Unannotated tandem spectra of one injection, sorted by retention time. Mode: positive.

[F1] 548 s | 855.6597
strong (>30%): 329.1988 347.2097 583.4246 584.4267
medium (5-30%): 184.0738 311.1887 330.2039 348.2154 496.3383 585.4295
weak (<5%): 312.1910 518.3146

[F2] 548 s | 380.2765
strong (>30%): 324.2902 380.2750
medium (5-30%): 95.0581 98.0601 110.0630 113.0949 122.1100 123.1136 127.0078 130.0517 133.1008 168.1430 173.1334 174.9532 175.0742 217.1135 219.1391 233.0808 237.0823 249.0465 253.1284 255.1215 260.1978 263.2333 265.1395 269.2333 284.1805 295.2077 297.1830 315.1804 317.1844 325.2999 338.1682 339.1280 349.1798 354.1897

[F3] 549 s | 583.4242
strong (>30%): 293.1780 311.1887 329.1993 347.2096
medium (5-30%): 166.0489 173.0235 184.0723 190.0657 219.1715 251.9881 289.1478 293.2350 293.2725 294.1809 295.2233 308.2193 309.1733 309.2261 311.1352 312.1964 315.1903 321.1474 327.1810 330.2051 344.2130 348.2133 349.2169 352.2061 369.2498 396.2513 397.2551 403.6850 414.2527 496.3385 581.2802 583.4268

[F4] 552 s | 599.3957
strong (>30%): 309.1488 310.1531 327.1605 328.1649
medium (5-30%): 137.0604 140.0976 164.0036 165.0920 175.1742 213.0412 255.2244 265.2496 269.1583 288.1584 297.1319 299.1017 307.1405 309.1977 317.2057 325.1614 326.1583 327.2226 329.1946 343.1450 345.1709 346.1783 351.1810 409.2737 419.3152 425.2871 461.2620 465.1164 465.2671 502.3215 585.3026 599.4003

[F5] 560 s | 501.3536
strong (>30%): 501.3536
medium (5-30%): 173.1465 195.0016 255.0771 302.2139 329.1960 445.2697 499.3756
weak (<5%): 109.0415 124.1148 128.0676 149.0932 176.1173 176.9942 178.0827 184.0929 189.0504 200.1265 204.0627 207.1167 213.0412 217.0052 221.0826 243.0478 262.9626 280.1405 297.1009 315.2122 323.2275 386.3452 409.9656 415.3185 424.5210 435.1572 481.3614 498.3499

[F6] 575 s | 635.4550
strong (>30%): 337.2048 355.2159
medium (5-30%): 319.1941 338.2082 356.2196 635.4550
weak (<5%): 373.2260

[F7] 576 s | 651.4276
strong (>30%): 335.1664 353.1771
medium (5-30%): 333.1675 336.1694 351.1777 352.1786 354.1796 355.1784 371.1860
weak (<5%): 337.1697

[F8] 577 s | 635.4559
strong (>30%): 337.2050 355.2153
medium (5-30%): 319.1934 338.2081 356.2173 373.2250 635.4578

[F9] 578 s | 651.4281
strong (>30%): 335.1669 353.1775
medium (5-30%): 336.1687 351.1811 354.1805 355.1777
weak (<5%): 333.1646 334.1697 352.1802 371.1878

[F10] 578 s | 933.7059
strong (>30%): 337.2049 355.2159 635.4554 636.4574
medium (5-30%): 338.2083 356.2188 373.2251 637.4595

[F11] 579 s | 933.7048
strong (>30%): 337.2049 355.2153 635.4553 636.4578
medium (5-30%): 338.2086 356.2183 373.2244 637.4573

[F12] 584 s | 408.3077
strong (>30%): 408.3082
medium (5-30%): 51.0675 111.1166 126.0538 127.0528 129.1021 135.1173 137.1382 145.1058 151.0778 151.1120 155.0642 163.1446 164.0774 179.0283 180.0963 191.1746 193.0838 195.9531 217.1282 234.9844 243.0849 293.2086 302.1310 307.1964 308.0645 309.2418 317.1977 321.2311 323.2573 332.3320 337.2107 343.2193 363.2220 388.2776 393.2324

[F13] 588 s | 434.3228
strong (>30%): 321.2413 434.3236
medium (5-30%): 97.1047 117.0672 127.0774 141.1110 154.0840 154.1027 159.1146 164.1079 179.0388 180.1416 191.1386 213.1644 219.2096 223.0937 227.0958 241.1548 243.2056 249.1498 252.0857 255.2113 281.1759 302.2426 313.1719 322.2463 335.1627 337.2504 341.1954 355.2721 379.0501 383.2978 389.3944 395.2765 396.2809 401.2976

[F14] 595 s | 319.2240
strong (>30%): 239.1342 257.1421 261.0424 275.1513 276.1591 293.1622 319.2259
medium (5-30%): 113.0988 121.0666 131.0061 131.0352 140.9988 141.0661 149.0566 166.8515 167.0184 175.0189 204.9779 217.0532 222.9907 235.0634 236.0768 237.0179 237.1142 240.1332 241.1918 245.0877 247.0490 251.0327 253.0721 258.1554 265.0746 271.0908 279.0511 297.0614 317.2904

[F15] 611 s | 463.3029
strong (>30%): 463.3022
medium (5-30%): 86.0976 103.0548 105.0709 132.1005 132.9884 142.0643 156.0757 163.0047 166.0796 167.0725 169.0334 169.1316 170.1594 172.0627 178.0614 183.0291 186.9872 199.0902 239.1342 242.0323 283.1661 303.1891 304.1313 314.9687 315.2156 327.1776 333.2548 339.2105 343.9770 359.1524 377.1951 385.2012 395.1108 397.1086 398.3136

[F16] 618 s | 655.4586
strong (>30%): 337.1819 355.1920
medium (5-30%): 335.1722 338.1839 339.1823 353.1927 356.1958 357.1949 655.4572
weak (<5%): 336.1795 354.1945 373.2021

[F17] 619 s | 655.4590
strong (>30%): 337.1821 355.1924
medium (5-30%): 335.1699 338.1836 339.1825 353.1931 356.1946 357.1949 373.2006 655.4558
weak (<5%): 336.1816

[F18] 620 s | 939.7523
strong (>30%): 639.4866 640.4890
medium (5-30%): 339.2200 357.2304 358.2335 375.2416 641.4920

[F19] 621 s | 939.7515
strong (>30%): 357.2309 639.4863 640.4885
medium (5-30%): 339.2201 358.2343 375.2424 641.4904

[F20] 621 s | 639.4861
strong (>30%): 339.2202 357.2302 375.2400
medium (5-30%): 132.1000 165.0904 321.2106 322.2085 323.2547 336.2513 337.2538 338.2673 340.2222 340.2845 343.2230 358.2339 359.2330 376.2451 639.4890
weak (<5%): 263.2350 341.2873

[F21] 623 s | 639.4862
strong (>30%): 132.1013 339.2210 357.2304 375.2419
medium (5-30%): 133.1037 263.2333 294.2817 321.2083 322.2158 323.2559 336.2479 337.2547 340.2204 340.2836 341.2216 341.2852 343.2209 358.2338 376.2443 639.4852
weak (<5%): 109.1009 209.1935 337.1816 359.2281

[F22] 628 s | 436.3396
strong (>30%): 436.3388
medium (5-30%): 154.0832 323.2528 324.2580
weak (<5%): 83.8896 110.0652 116.0673 140.0685 143.0065 173.1283 180.0884 189.0051 190.9985 201.9388 216.0664 217.1313 228.1896 242.2027 260.1306 282.1938 287.1710 304.2603 321.2390 322.2630 328.2718 337.1776 338.0237 339.2430 339.4175 345.2318 355.1905 363.2455 373.2204 418.3284 419.3344 434.3276

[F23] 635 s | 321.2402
strong (>30%): 321.2383
medium (5-30%): 97.0999 105.0662 107.0868 116.9813 121.1017 123.1179 133.1089 135.1127 138.1376 143.0849 152.9354 153.1371 156.0658 177.1714 183.0722 187.1476 196.9700 201.1176 201.1627 205.0777 208.1176 209.1109 218.1930 221.0648 225.0160 235.1246 239.1743 243.2214 245.0631 247.1367 249.0371 254.2588 264.0209 271.1186 305.2937

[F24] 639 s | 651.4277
strong (>30%): 353.1771 371.1876
medium (5-30%): 271.0836 350.2639 351.1646 354.1792 355.1776 369.1864 370.1902 372.1915 373.1889 651.4274
weak (<5%): 215.0574 321.2398

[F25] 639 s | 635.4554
strong (>30%): 321.2391 337.2055 355.2140 373.2257
medium (5-30%): 322.2416 335.1233 338.2098 339.2128 356.2188 371.1845 374.2298 635.4550
weak (<5%): 355.2669 373.2849

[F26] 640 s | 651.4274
strong (>30%): 353.1765 371.1877
medium (5-30%): 215.0574 354.1813 355.1779 369.1917 370.1900 372.1907 373.1880 651.4257
weak (<5%): 351.1660

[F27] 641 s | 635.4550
strong (>30%): 337.2065 355.2138 373.2275
medium (5-30%): 321.2409 322.2393 335.1249 338.2113 339.2700 356.2176 357.2192 374.2287 375.2252 635.4531
weak (<5%): 338.1050 353.1802

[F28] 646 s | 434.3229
strong (>30%): 321.2399 434.3218
medium (5-30%): 140.0655 154.0856 320.2561 321.2870 322.2367 345.2426 355.1829
weak (<5%): 107.0909 107.8554 133.0962 141.0308 145.0124 151.0778 154.9973 162.9691 165.0591 183.0721 196.0170 200.0280 212.0412 230.0560 279.2232 283.0919 287.0661 297.0699 298.1535 302.2427 303.2307 323.1596 337.1835 355.2102 365.2048 372.3044 391.1813

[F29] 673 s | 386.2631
strong (>30%): 386.2630
medium (5-30%): 100.0760 107.9710 108.0598 121.1016 133.0273 137.9437 147.0011 157.0206 157.1001 158.9920 166.0872 169.1599 176.0117 179.1079 187.0387 197.9950 217.1251 217.1603 218.0898 218.9831 231.0640 239.1433 246.9741 249.1812 252.1299 255.0103 257.1541 266.1112 274.0590 283.2061 284.1279 284.9885 285.1757 327.2329 351.1547

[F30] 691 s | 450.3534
strong (>30%): 450.3555
medium (5-30%): 144.0494 150.1338 151.0974 165.0592 172.1149 174.0867 177.0153 179.0389 198.0375 200.0253 206.1950 207.1123 224.1640 237.1650 250.1299 266.9649 271.0858 293.1806 295.2229 305.2475 308.1273 309.2693 311.1856 312.1880 316.2081 319.1664 321.2828 322.2241 339.2246 340.2257 349.6740 351.2493 360.2570 394.0961 448.2967

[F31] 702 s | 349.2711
strong (>30%): 349.2687
medium (5-30%): 89.9051 97.9715 104.9888 106.0649 107.0868 111.0788 112.0909 120.9639 139.0854 155.0864 156.0906 160.9556 163.1113 166.1001 167.0134 173.9949 175.1031 175.1479 179.1080 179.1400 185.1002 190.0986 199.0958 201.1598 229.1133 239.9926 241.1272 247.1992 263.2398 264.0887 269.1551 271.0465 285.0826 309.2098 347.2898

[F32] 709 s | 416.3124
strong (>30%): 416.3146
medium (5-30%): 101.9159 105.0670 119.0812 123.9554 129.0705 132.1028 137.1000 137.8365 139.0808 161.0919 167.0340 167.1573 171.1160 184.0714 189.1598 195.0527 199.0342 201.0046 203.0900 238.0659 245.2239 246.0724 263.0464 266.0888 281.0962 282.0168 295.1229 296.0603 300.0995 303.2249 319.2037 328.1384 337.1590 398.2741 414.3329

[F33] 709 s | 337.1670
strong (>30%): 130.9993 140.9939 153.0000 153.0215 154.9990 157.0102 159.0090 164.9951 167.0102 170.9948 174.9888 179.0377 181.0132 185.0098 189.0049 191.0034 198.9985
medium (5-30%): 128.9852 138.9847 142.9967 145.9980 148.9881 158.9758 163.0046 167.0362 171.0330 172.9740 182.9965 193.0221 193.0499 197.0108 199.0229 209.0032 215.0290 229.0362 233.0890

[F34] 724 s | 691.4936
strong (>30%): 691.4961
medium (5-30%): 102.0664 107.0848 152.1719 177.1105 184.0700 207.1437 211.1480 215.1323 240.9790 247.0804 255.0580 308.0366 310.1858 312.9963 315.2509 327.2279 335.1236 349.2876 355.2492 358.2715 364.2976 391.2791 392.2711 413.7372 417.2216 429.3385 438.3100 468.3843 486.1223 487.2668 510.3634 519.0443 523.0461 534.8036 636.4536

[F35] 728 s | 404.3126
strong (>30%): 404.3097
medium (5-30%): 94.9573 112.8962 120.0835 121.0640 122.0089 130.0660 138.0909 140.0717 141.0898 149.1331 150.0534 150.9877 168.0914 170.9901 171.0603 171.1513 181.0097 181.0311 184.9541 185.9720 189.1242 193.0202 193.0920 209.9510 220.8668 234.0285 260.1111 305.2326 322.1919 325.1672 348.1665 356.1863 358.2523 402.2945 402.4181

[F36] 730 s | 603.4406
strong (>30%): 603.4431
medium (5-30%): 118.9609 130.0637 134.0956 151.1559 163.1442 173.0496 188.1182 205.0861 243.0631 251.0013 274.2201 277.2137 302.1446 304.1068 309.1573 316.0453 321.2415 326.1392 326.2074 327.2281 361.8129 368.3414 382.3429 394.7116 404.3265 407.2653 415.3680 431.3051 436.2979 457.8103 465.3519 466.1841 516.9132 543.2531 591.2273

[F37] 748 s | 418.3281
strong (>30%): 418.3245
medium (5-30%): 135.1222 136.0380 137.1256 138.0559 149.1321 151.1267 153.0240 154.0546 155.0073 155.0543 168.0168 175.0664 180.0991 189.0013 195.0413 195.9337 199.9101 200.1041 217.8963 221.0262 233.8949 234.2537 236.0932 249.1281 251.0677 265.1202 265.2698 283.1060 317.1279 317.2553 333.1552 349.3062 360.2383 377.3033 401.2827

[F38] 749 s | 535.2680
strong (>30%): 535.2693
medium (5-30%): 447.2221 448.2221 506.2321 507.2709
weak (<5%): 129.0841 179.0363 198.0473 202.0320 233.1780 251.0771 255.1185 272.9447 284.7539 284.9552 308.9835 310.9934 311.0320 311.2265 311.2721 327.2317 354.0290 393.0669 409.0446 433.2180 434.2369 435.2495 436.2563 462.2287 463.2881 467.4042 468.1165 497.3976 508.2788 509.2675 533.4164

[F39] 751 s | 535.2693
strong (>30%): 535.2681
medium (5-30%): 247.2430 433.1998 435.2517 447.2216 449.2557 507.2731 508.2760
weak (<5%): 116.9835 140.0657 189.1270 222.2605 232.1199 249.0717 268.9367 268.9824 277.0154 299.1465 306.2879 344.0546 352.2473 363.1680 367.0459 384.8894 396.7484 411.0612 429.2686 436.2463 457.2027 461.2275 463.2804 481.2700 498.3690 506.2338 518.2568 520.2422

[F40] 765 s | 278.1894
strong (>30%): 149.0238 278.1928
medium (5-30%): 94.0897 105.0683 107.0838 109.1018 117.0716 121.0268 121.0602 121.0995 123.0784 127.0730 133.9737 140.0717 144.0781 144.8617 145.0819 150.0282 156.8938 170.0947 178.1703 179.1374 182.1509 184.8705 186.0073 186.1290 187.0688 190.0959 191.0807 202.0404 215.1003 234.1282 235.1288 248.2222 249.1418 263.1574

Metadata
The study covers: Homo sapiens, Rattus norvegicus
MS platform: maXis
Preparation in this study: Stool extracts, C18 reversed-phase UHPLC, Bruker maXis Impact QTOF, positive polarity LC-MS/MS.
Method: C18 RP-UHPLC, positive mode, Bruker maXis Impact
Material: stool
Data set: Global Stool Dataset - C18-LC-MS/MS Positive polarity
Tags: Stool
